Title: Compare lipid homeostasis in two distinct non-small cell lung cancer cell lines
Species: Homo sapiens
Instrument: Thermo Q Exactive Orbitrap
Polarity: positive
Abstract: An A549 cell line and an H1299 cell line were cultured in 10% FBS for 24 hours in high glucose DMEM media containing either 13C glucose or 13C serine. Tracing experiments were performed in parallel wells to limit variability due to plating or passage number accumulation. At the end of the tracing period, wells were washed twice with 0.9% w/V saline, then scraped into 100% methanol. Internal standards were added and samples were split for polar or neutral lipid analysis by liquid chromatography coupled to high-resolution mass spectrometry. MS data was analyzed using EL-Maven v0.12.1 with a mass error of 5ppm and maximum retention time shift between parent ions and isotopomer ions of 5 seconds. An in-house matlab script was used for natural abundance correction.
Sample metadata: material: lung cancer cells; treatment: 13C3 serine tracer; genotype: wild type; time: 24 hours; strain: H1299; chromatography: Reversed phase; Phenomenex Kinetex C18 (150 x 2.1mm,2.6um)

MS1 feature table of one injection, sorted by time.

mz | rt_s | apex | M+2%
619.565 | 788 | 9.1e5 | -
1481.126 | 788 | 2.6e5 | -
705.563 | 788 | 2.3e5 | -
738.504 | 788 | 1.5e6 | -
786.503 | 788 | 6.4e5 | 52
1523.085 | 789 | 4.2e5 | -
1544.146 | 789 | 4.1e5 | -
523.472 | 789 | 4.0e5 | -
1562.113 | 789 | 2.8e5 | -
623.503 | 789 | 2.2e5 | -
575.483 | 789 | 1.9e5 | -
1588.131 | 789 | 1.0e6 | -
1478.117 | 789 | 9.8e5 | 37
734.511 | 789 | 8.0e5 | -
1546.077 | 789 | 2.6e5 | -
537.523 | 789 | 2.3e5 | -
1514.116 | 790 | 8.1e5 | -
1502.116 | 790 | 5.2e5 | -
821.528 | 790 | 2.7e5 | -
509.504 | 790 | 6.3e5 | -
1448.105 | 790 | 5.1e5 | -
1522.081 | 790 | 5.1e5 | -
1524.091 | 790 | 4.6e5 | -
510.507 | 790 | 3.5e5 | -
793.051 | 790 | 3.1e5 | -
763.585 | 790 | 3.0e5 | -
1480.074 | 790 | 2.5e5 | -
851.789 | 790 | 1.8e5 | -
1520.064 | 791 | 2.7e5 | -
817.577 | 791 | 8.7e5 | -
752.560 | 791 | 8.4e5 | -
1498.083 | 791 | 7.5e5 | 89
744.493 | 791 | 7.1e5 | -
712.524 | 791 | 4.6e5 | -
820.524 | 791 | 4.5e5 | -
1473.110 | 791 | 3.8e5 | -
762.503 | 792 | 1.5e6 | -
677.582 | 792 | 1.2e6 | -
599.503 | 792 | 9.5e5 | -
794.590 | 792 | 3.2e5 | -
840.622 | 792 | 2.7e5 | -
866.590 | 792 | 9.1e5 | -
599.482 | 792 | 1.8e5 | -
1614.147 | 793 | 1.3e6 | -
1072.308 | 793 | 9.3e5 | 86
690.618 | 793 | 5.5e5 | -
658.524 | 793 | 5.1e5 | -
1664.162 | 793 | 3.6e5 | -
1524.138 | 793 | 2.5e5 | -
1474.119 | 793 | 2.3e5 | -
610.184 | 793 | 1.7e5 | -
1521.068 | 793 | 1.6e5 | -
882.601 | 793 | 1.3e6 | -
867.594 | 793 | 9.3e5 | -
742.573 | 793 | 5.7e5 | -
1450.120 | 793 | 5.2e5 | -
693.526 | 793 | 4.1e5 | -
600.506 | 793 | 3.2e5 | -
896.620 | 793 | 2.6e5 | -
516.425 | 793 | 2.5e5 | -
772.528 | 793 | 2.3e5 | -
648.495 | 793 | 2.3e5 | -
870.540 | 793 | 2.1e5 | -
518.449 | 793 | 1.7e5 | -
1152.854 | 794 | 1.6e5 | -
772.582 | 794 | 3.0e5 | -
781.575 | 794 | 2.6e5 | -
535.366 | 794 | 1.7e5 | -
1640.163 | 795 | 6.3e5 | -
751.535 | 795 | 4.1e5 | -
1549.101 | 795 | 2.9e5 | -
1572.097 | 795 | 2.6e5 | -
812.519 | 796 | 1.3e6 | 43
1504.132 | 796 | 9.8e5 | -
714.540 | 796 | 9.8e5 | -
883.603 | 796 | 8.8e5 | -
1578.147 | 796 | 5.9e5 | -
805.577 | 796 | 5.6e5 | -
1528.130 | 796 | 5.1e5 | -
649.519 | 796 | 4.0e5 | -
720.536 | 796 | 2.8e5 | -
1475.126 | 796 | 2.5e5 | -
1093.890 | 796 | 2.1e5 | -
1643.174 | 796 | 2.1e5 | -
731.577 | 796 | 2.0e5 | -
531.462 | 796 | 1.9e5 | -
754.574 | 796 | 1.1e6 | -
657.581 | 796 | 1.1e6 | -
804.574 | 796 | 5.6e5 | -
917.611 | 796 | 4.2e5 | -
892.605 | 796 | 3.6e5 | -
871.606 | 796 | 3.3e5 | -
813.600 | 796 | 2.4e5 | -
538.162 | 796 | 2.1e5 | -
602.488 | 796 | 2.0e5 | -
549.487 | 797 | 6.0e5 | -
645.581 | 797 | 4.7e5 | -
607.566 | 797 | 4.0e5 | -
727.957 | 797 | 3.8e5 | -
840.554 | 797 | 3.0e5 | -
